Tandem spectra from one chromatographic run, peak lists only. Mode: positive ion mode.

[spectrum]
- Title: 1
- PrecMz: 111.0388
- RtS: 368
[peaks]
79.0136,47; 79.0409,13;
87.0015,41; 88.0226,100;
96.0051,44; 98.8622,15;
98.9571,9; 103.9386,22;
109.0382,74

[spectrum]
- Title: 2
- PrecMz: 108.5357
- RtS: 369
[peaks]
95.5110,48; 97.5128,38;
98.5124,100; 99.2599,7;
105.0155,29; 105.9159,8;
106.0305,44

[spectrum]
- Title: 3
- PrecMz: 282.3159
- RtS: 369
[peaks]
107.0853,65; 153.1273,50;
153.1618,47; 168.0395,45;
198.0688,64; 209.0817,45;
222.0780,66; 266.2487,49;
276.8788,49; 282.3164,100

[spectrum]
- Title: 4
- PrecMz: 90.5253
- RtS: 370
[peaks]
79.0163,100; 88.0210,49

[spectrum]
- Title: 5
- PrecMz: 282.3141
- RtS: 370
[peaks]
80.9487,49; 83.0314,55;
111.9490,40; 133.0042,45;
151.0164,38; 151.0995,58;
161.0979,50; 246.8882,41;
247.2444,50; 282.3146,100

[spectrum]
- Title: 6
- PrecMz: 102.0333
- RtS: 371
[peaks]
79.0197,60; 88.0243,100;
97.0330,75

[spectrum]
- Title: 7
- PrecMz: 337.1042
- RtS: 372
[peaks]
89.0589,28; 151.0972,32;
183.0039,30; 202.8735,24;
267.1512,28; 286.8276,25;
303.1849,25; 318.2698,37;
319.3027,33; 337.1044,100

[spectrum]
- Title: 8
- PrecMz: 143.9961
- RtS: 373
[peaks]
84.9609,28; 101.0645,13;
120.9818,38; 121.9634,33;
125.9941,24; 143.9995,100

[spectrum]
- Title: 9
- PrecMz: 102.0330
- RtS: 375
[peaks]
79.0162,74; 84.9627,37;
88.0221,100; 97.0257,43;
99.9563,11

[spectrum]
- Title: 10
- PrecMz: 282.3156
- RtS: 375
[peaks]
127.1526,21; 159.9746,19;
179.2156,19; 201.0851,21;
211.0583,8; 241.2114,14;
245.2325,11; 255.0163,26;
265.2505,16; 282.3158,100

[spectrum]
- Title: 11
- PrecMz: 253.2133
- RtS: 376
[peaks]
99.1193,46; 204.9401,28;
213.2242,44; 237.1255,34;
253.2116,100

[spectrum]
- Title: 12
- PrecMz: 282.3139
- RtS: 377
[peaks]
139.1729,35; 153.1200,38;
175.0486,31; 214.9958,22;
222.9025,40; 243.1358,21;
278.8773,19; 282.3138,100

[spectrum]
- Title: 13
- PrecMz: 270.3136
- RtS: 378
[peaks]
162.9048,17; 180.0176,11;
187.1227,13; 193.9968,12;
216.1341,22; 230.0073,11;
235.2040,12; 248.8886,8;
270.3160,100

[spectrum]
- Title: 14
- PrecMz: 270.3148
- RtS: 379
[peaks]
148.9423,14; 149.0151,5;
211.2056,9; 214.9141,8;
236.9663,10; 244.9711,7;
245.9646,6; 247.0134,5;
263.0695,9; 270.3168,100

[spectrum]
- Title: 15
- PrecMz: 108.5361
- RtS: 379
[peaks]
89.0082,15; 98.5107,100;
106.0305,20

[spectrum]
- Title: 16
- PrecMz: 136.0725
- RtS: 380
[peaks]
109.0755,100

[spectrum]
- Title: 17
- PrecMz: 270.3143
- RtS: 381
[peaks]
80.9496,18; 97.9905,17;
151.9832,14; 175.1933,14;
176.0020,13; 198.1165,14;
213.2214,16; 246.0708,12;
249.0140,13; 270.3145,100

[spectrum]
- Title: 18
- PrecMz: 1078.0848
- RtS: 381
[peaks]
157.0489,30; 157.0831,100;
158.0881,26; 301.9367,35;
488.6893,24; 488.8739,44;
797.1619,42; 916.2695,29;
948.7831,24; 1003.9194,27

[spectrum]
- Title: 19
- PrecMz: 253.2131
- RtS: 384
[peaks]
87.0423,25; 120.0324,34;
125.0296,21; 161.1661,3;
194.0465,14; 211.8677,23;
236.9265,24; 237.2172,23;
253.2122,100

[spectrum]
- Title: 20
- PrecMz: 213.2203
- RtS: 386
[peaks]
83.0841,77; 97.1050,50;
139.1494,91; 159.0057,61;
172.9534,69; 177.1247,41;
194.9811,100

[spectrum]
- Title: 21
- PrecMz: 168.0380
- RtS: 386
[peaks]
98.0535,20; 108.0834,39;
108.9967,64; 148.9764,39;
168.0397,100

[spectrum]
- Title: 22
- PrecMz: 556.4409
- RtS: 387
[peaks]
133.0864,100; 191.0235,81;
254.1475,60; 283.8392,57;
327.1922,59; 342.1961,63;
530.9825,58; 537.3922,83;
553.8300,61; 554.4312,58

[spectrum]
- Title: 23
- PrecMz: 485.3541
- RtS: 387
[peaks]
133.0847,52; 209.1021,47;
238.9661,30; 265.1601,34;
331.9839,38; 338.7444,47;
438.8449,100; 469.2643,31;
479.3084,41; 483.3209,31

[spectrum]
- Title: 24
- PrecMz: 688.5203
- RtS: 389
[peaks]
89.0608,22; 133.0867,19;
177.1089,28; 219.1286,17;
265.1602,15; 413.8292,21;
467.1523,15; 555.0190,18;
671.5000,40; 688.5220,100

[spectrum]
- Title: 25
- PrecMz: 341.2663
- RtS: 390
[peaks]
192.9987,17; 217.0617,24;
258.1565,17; 261.1291,24;
275.1551,19; 318.8911,18;
324.9941,22; 332.9192,17;
339.2495,21; 341.2681,100

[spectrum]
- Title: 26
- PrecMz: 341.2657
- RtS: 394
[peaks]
125.0564,14; 163.0290,9;
209.0789,7; 234.9235,10;
238.0294,12; 295.1869,8;
319.9104,7; 339.2528,8;
341.2669,100

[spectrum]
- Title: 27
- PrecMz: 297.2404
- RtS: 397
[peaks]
210.0113,16; 210.1122,14;
257.2499,15; 258.1499,8;
261.0583,11; 275.2604,17;
279.2160,15; 280.8960,15;
281.1260,12; 297.2382,100

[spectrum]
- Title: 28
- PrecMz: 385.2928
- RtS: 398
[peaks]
125.0343,5; 140.0676,9;
162.0078,4; 283.2032,4;
343.1713,5; 345.1924,5;
348.9998,5; 353.3062,5;
383.1352,6; 385.2914,100

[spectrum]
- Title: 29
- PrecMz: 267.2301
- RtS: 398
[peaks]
109.0985,28; 111.1198,33;
133.9345,22; 189.0421,29;
195.1144,28; 209.9423,26;
212.1458,33; 227.2390,34;
228.2410,32; 267.2284,100

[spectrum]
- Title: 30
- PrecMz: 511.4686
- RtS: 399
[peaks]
133.0873,4; 177.1250,4;
267.2300,100; 267.2655,4;
268.2334,19; 269.2331,6;
285.2376,6; 327.2040,9;
495.3907,7; 496.3865,4

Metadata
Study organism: Homo sapiens
MS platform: maXis
Study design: Personal beauty products brought in by volunteers were analysed by LC-MS/MS to catalogue ingredients that later appear on skin. The products were sampled before the study (T0) and when volunteers returned to their normal routine (weeks 7-9). Each run is one product from one volunteer.
Method: UPLC-Q-TOF maXis positive mode
Material: personal beauty product
Data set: Personal Beauty products used during T0 and T7-T9
